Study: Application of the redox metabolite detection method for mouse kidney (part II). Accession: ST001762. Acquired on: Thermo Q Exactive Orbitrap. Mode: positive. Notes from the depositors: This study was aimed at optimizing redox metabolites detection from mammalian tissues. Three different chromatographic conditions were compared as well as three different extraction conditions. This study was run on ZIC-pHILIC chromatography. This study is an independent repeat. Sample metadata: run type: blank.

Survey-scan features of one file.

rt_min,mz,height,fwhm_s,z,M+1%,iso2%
11.78,262.143,3.2e4,28,-,-,-
11.78,131.118,2.6e4,11,-,-,-
11.78,362.210,2.5e4,15,-,-,-
11.78,256.165,2.5e4,15,-,-,-
11.78,448.349,2.4e4,11,-,-,-
11.78,612.183,2.4e4,11,-,-,-
11.82,270.884,3.3e4,15,-,-,-
11.82,758.220,3.1e4,13,-,-,-
11.82,168.123,3.0e4,13,-,-,-
11.82,332.005,2.7e4,44,-,-,-
11.85,220.182,2.7e4,31,-,-,-
11.85,74.060,2.3e4,13,-,-,-
11.89,166.097,3.3e4,33,-,-,-
11.89,173.165,3.1e4,20,-,-,-
11.89,268.103,3.1e4,15,-,-,-
11.89,163.112,3.0e4,15,-,-,-
11.89,169.086,2.9e4,15,-,-,-
11.93,102.091,3.2e4,26,-,-,-
11.93,170.129,3.0e4,11,-,-,-
11.93,333.334,3.0e4,52,-,-,-
11.93,409.183,3.0e4,24,-,-,-
11.93,332.162,2.9e4,17,-,-,-
11.93,217.940,2.7e4,9,-,-,-
11.93,379.901,2.7e4,35,-,-,-
11.93,476.198,2.5e4,13,-,-,-
11.93,150.027,2.3e4,20,-,-,-
11.93,312.167,2.2e4,13,-,-,-
11.93,224.164,2.1e4,15,-,-,-
11.93,144.102,2.1e4,9,-,-,-
11.96,138.091,3.2e4,46,-,-,-
11.96,448.290,2.9e4,26,-,-,-
11.96,222.911,2.7e4,17,-,-,-
11.96,216.906,2.6e4,17,-,-,-
11.96,288.253,2.4e4,11,-,-,-
12.04,239.128,2.7e4,26,-,-,-
12.04,300.201,2.6e4,13,-,-,-
12.04,123.080,2.4e4,11,-,-,-
12.07,137.060,2.7e4,24,-,-,-
12.07,262.143,2.7e4,22,-,-,-
12.07,435.300,2.7e4,9,-,-,-
12.11,185.117,3.2e4,20,-,-,-
12.11,117.102,3.1e4,24,-,-,-
12.11,111.117,3.0e4,9,-,-,-
12.11,200.128,2.8e4,9,-,-,-
12.15,339.131,3.2e4,57,-,-,-
12.18,202.144,2.9e4,15,-,-,-
12.18,118.068,2.6e4,11,-,-,-
12.18,247.226,2.3e4,13,-,-,-
12.18,131.085,2.2e4,11,-,-,-
12.18,620.436,2.0e4,13,-,-,-
12.22,402.883,3.1e4,15,-,-,-
12.22,280.162,2.9e4,26,-,-,-
12.22,284.149,2.8e4,15,-,-,-
12.22,116.107,2.8e4,11,-,-,-
12.22,203.955,2.7e4,20,-,-,-
12.22,100.039,2.4e4,15,-,-,-
12.25,178.035,3.3e4,17,-,-,-
12.25,173.136,3.1e4,17,-,-,-
12.25,156.102,3.0e4,33,-,-,-
12.25,292.908,3.0e4,13,-,-,-
12.25,164.930,2.8e4,20,-,-,-
12.25,297.058,2.4e4,9,-,-,-
12.25,130.086,2.4e4,22,-,-,-
12.25,184.133,1.8e4,9,-,-,-
12.29,221.153,3.3e4,26,-,-,-
12.29,73.065,3.1e4,15,-,-,-
12.29,195.974,3.0e4,15,-,-,-
12.29,300.201,3.0e4,11,-,-,-
12.29,314.146,2.2e4,15,-,-,-
12.29,327.078,2.1e4,13,-,-,-
12.33,102.091,3.1e4,28,-,-,-
12.33,169.086,2.8e4,17,-,-,-
12.33,371.101,2.8e4,20,-,-,-
12.33,142.086,2.8e4,11,-,-,-
12.36,148.025,3.3e4,37,-,-,-
12.36,189.123,2.9e4,9,-,-,-
12.36,438.379,2.5e4,9,-,-,-
12.36,237.169,2.0e4,17,-,-,-
12.40,200.128,3.1e4,13,-,-,-
12.44,343.895,2.9e4,17,-,-,-
12.44,117.066,2.4e4,11,-,-,-
12.47,322.295,3.3e4,44,-,-,-
12.47,118.068,3.1e4,11,-,-,-
12.47,252.123,2.7e4,9,-,-,-
12.51,263.910,3.1e4,39,-,-,-
12.51,175.112,3.0e4,17,-,-,-
12.51,198.950,2.7e4,11,-,-,-
12.51,167.154,2.6e4,26,-,-,-
12.51,327.077,2.6e4,13,-,-,-
12.51,332.185,2.6e4,9,-,-,-
12.51,576.410,2.5e4,31,-,-,-
12.51,193.158,1.9e4,9,-,-,-
12.54,499.205,3.4e4,20,-,-,-
12.54,439.220,3.2e4,17,-,-,-
12.54,312.167,3.1e4,9,-,-,-
12.54,532.384,2.8e4,39,-,-,-
12.54,391.960,2.4e4,31,-,-,-
12.54,415.211,2.3e4,11,-,-,-
12.54,200.201,1.9e4,9,-,-,-
12.58,359.196,3.2e4,17,-,-,-
